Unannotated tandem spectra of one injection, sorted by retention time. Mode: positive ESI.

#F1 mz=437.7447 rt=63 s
TOP [60-100%]	127.079
HIGH [25-60%]	155.074 360.696 380.233 227.096 312.171 244.119 224.139
MID [5-25%]	361.195 156.080 253.144 305.813 350.190 264.956 180.972 195.107 252.132 207.106

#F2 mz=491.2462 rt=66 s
TOP [60-100%]	394.473 226.940 415.957 230.983 354.193 254.129 480.216 450.668
HIGH [25-60%]	352.170 488.733 258.103 297.165 338.949 456.792 259.114 404.869 181.060 323.167

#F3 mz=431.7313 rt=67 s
TOP [60-100%]	155.072 221.136 306.165 228.998 355.223 375.198 383.194
HIGH [25-60%]	194.991 178.994 373.073 382.851 267.095 155.095 252.126 288.080 192.973 290.832 127.080

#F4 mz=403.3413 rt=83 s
TOP [60-100%]	149.039 167.051
HIGH [25-60%]	151.041 171.009 149.018 133.045 192.062 150.035 169.035 211.116 212.979 239.066 132.087 53.955 177.918 213.014 333.132 170.032

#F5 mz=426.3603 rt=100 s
TOP [60-100%]	220.932 360.266
HIGH [25-60%]	323.217 315.081 259.088 168.048 326.843 235.059 379.286 214.929 412.362 295.068 400.207 382.999 396.859 332.910 415.791
MID [5-25%]	355.857

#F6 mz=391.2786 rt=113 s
TOP [60-100%]	149.015
HIGH [25-60%]	343.224 281.062 222.004 150.025 283.837 245.040 291.137 389.270 215.110 305.069 361.203 225.041 184.982 127.051 213.002
MID [5-25%]	307.116 353.220

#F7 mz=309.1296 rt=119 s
TOP [60-100%]	121.007 137.005
HIGH [25-60%]	118.993 231.082 152.999 150.089 175.013 172.015 117.110 215.063 104.973 138.999 163.023
MID [5-25%]	147.903 161.090 156.020 309.126 139.018

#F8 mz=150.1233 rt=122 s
TOP [60-100%]	135.099
HIGH [25-60%]	120.076 118.055
MID [5-25%]	91.046

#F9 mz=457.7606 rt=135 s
TOP [60-100%]	361.203 457.757 455.317 195.108
HIGH [25-60%]	409.740 360.702 126.047 244.126 92.891 186.126 437.233 413.797 353.145 167.106 409.232 417.183 127.082 127.052

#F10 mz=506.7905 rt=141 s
TOP [60-100%]	409.239
HIGH [25-60%]	244.127 360.702 127.077 480.997 167.110 435.251 361.208 428.697 312.181 130.053 430.738 420.930 266.747 505.236 295.013 442.491 488.232

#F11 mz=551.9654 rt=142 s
TOP [60-100%]	157.092 519.242
HIGH [25-60%]	434.176 472.742 521.536 523.278 368.220 356.691 472.262 526.203 350.682 516.261 185.109 406.203 501.660 331.675 369.699 405.209

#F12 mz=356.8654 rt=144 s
TOP [60-100%]	349.185 244.123 252.127
HIGH [25-60%]	155.076 270.141 147.071 129.095 245.127 253.134 283.181 340.716 161.093 113.069 127.078 314.209 126.047 317.165
MID [5-25%]	312.170

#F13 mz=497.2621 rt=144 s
TOP [60-100%]	155.079 448.128
HIGH [25-60%]	429.162 442.465 466.954 377.343 129.093 485.795 420.718 127.081 342.179 495.749 191.021 294.897 480.473 278.895 283.134 334.993

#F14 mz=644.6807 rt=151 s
TOP [60-100%]	244.121 642.961 155.076 252.125 526.322 638.595 621.601 639.002 557.920 593.964 619.985 409.236 641.570 619.584
HIGH [25-60%]	549.214 558.268 571.669 594.027

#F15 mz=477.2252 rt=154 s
TOP [60-100%]	155.077
HIGH [25-60%]	127.082 421.779 376.825 350.697 209.100 329.167 323.170 351.174 126.052 188.104 223.066 342.677 281.132
MID [5-25%]	226.113 124.896 157.056 149.042

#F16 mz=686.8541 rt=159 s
TOP [60-100%]	185.088 157.093 244.125
HIGH [25-60%]	457.754 526.283 680.653 428.758 239.121 591.286 431.180 625.984 352.969 486.751 518.061 286.269 324.165 409.735 424.722

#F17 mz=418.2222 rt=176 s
TOP [60-100%]	279.136
HIGH [25-60%]	294.173 175.111 156.058 181.109 329.980 202.083 362.834 142.122 304.149 129.093 243.137 185.966 98.050 206.848 361.222 220.929
MID [5-25%]	329.185

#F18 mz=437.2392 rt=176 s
TOP [60-100%]	437.233
HIGH [25-60%]	110.064 175.118 361.093 305.163 318.101 239.121 411.227 101.093 231.080 173.964
MID [5-25%]	393.233 341.179 98.054 343.152 420.216 212.129 218.088

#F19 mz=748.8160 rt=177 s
TOP [60-100%]	556.202 682.300 748.807 315.898 328.096 317.112 722.661 433.198 299.090 548.229 630.762 725.515 549.224 604.210 304.158 184.149 477.205 227.948

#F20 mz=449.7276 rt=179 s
TOP [60-100%]	245.122 327.660
HIGH [25-60%]	60.046 384.141 119.047 190.099 377.181 256.039 376.682 392.700 154.909 199.003 285.112 363.156 276.988 120.076 126.046 307.206

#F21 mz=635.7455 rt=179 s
TOP [60-100%]	635.741 587.249
HIGH [25-60%]	586.750 537.766
MID [5-25%]	587.748 538.264 438.211 546.773 633.252 402.215 584.249 527.117 588.269 633.979 587.485 450.034 537.827 561.304

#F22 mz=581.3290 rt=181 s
TOP [60-100%]	279.130
HIGH [25-60%]	309.689 407.236
MID [5-25%]	358.212 424.257 261.164 393.734 357.766 358.720 522.313 214.125 442.258 561.554 497.840 544.284 169.089 359.216 310.183

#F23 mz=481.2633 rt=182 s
TOP [60-100%]	481.259 230.146 244.147
HIGH [25-60%]	127.051 183.171 98.058 182.074 165.011 182.118 292.146 111.121 443.110 444.237 288.137 112.079 326.138 376.171 390.220

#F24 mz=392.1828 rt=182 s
TOP [60-100%]	149.015
HIGH [25-60%]	319.006 202.105 104.090 195.113 338.927 116.065 281.813 188.156
MID [5-25%]	110.014 120.076 249.111 265.134 293.137 331.224 222.140 280.135 286.892

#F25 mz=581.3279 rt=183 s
TOP [60-100%]	279.127
MID [5-25%]	490.777 358.214 309.687 513.737 346.118 365.206 455.180 280.131 572.845 359.220 491.054 544.280 367.209 121.125 328.215 363.158 406.745

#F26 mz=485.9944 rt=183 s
TOP [60-100%]	188.065
HIGH [25-60%]	205.093 398.072 350.857 375.683 438.233 451.500 452.909 188.123 147.055 424.222 442.896 441.478 189.058 394.192 457.906 472.560 344.004

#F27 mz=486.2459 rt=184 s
TOP [60-100%]	188.066
HIGH [25-60%]	480.272 473.254 411.719 399.888 429.710 442.883 94.931 457.889 423.718 462.224 486.242 167.106 233.053 238.088 257.078 307.161 327.070

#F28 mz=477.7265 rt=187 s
TOP [60-100%]	279.133
HIGH [25-60%]	460.253 363.197 280.132 211.138
MID [5-25%]	462.262 183.145 405.248 266.150 204.124 195.104 267.163 378.275 461.263 308.188 175.066 169.094 303.055

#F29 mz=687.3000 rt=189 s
TOP [60-100%]	277.148
HIGH [25-60%]	136.068 52.960 298.110 250.168
MID [5-25%]	251.166 297.129 249.067 411.170 538.208 600.192 416.830 540.326 525.236 507.216 654.307 413.186 396.209

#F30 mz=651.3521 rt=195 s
TOP [60-100%]	407.222
HIGH [25-60%]	310.171 311.182 412.232 277.120 342.177 120.074 245.133 126.047 643.369 209.100 55.902 217.128 437.258 508.296 195.116 615.940 266.139

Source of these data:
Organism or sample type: Homo sapiens
Instrument: maXis
Clinical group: cystic fibrosis
Material: sputum
Extract: ethyl acetate then methanol
Data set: Old Sputum Longitudinal
Tags: CF sputum
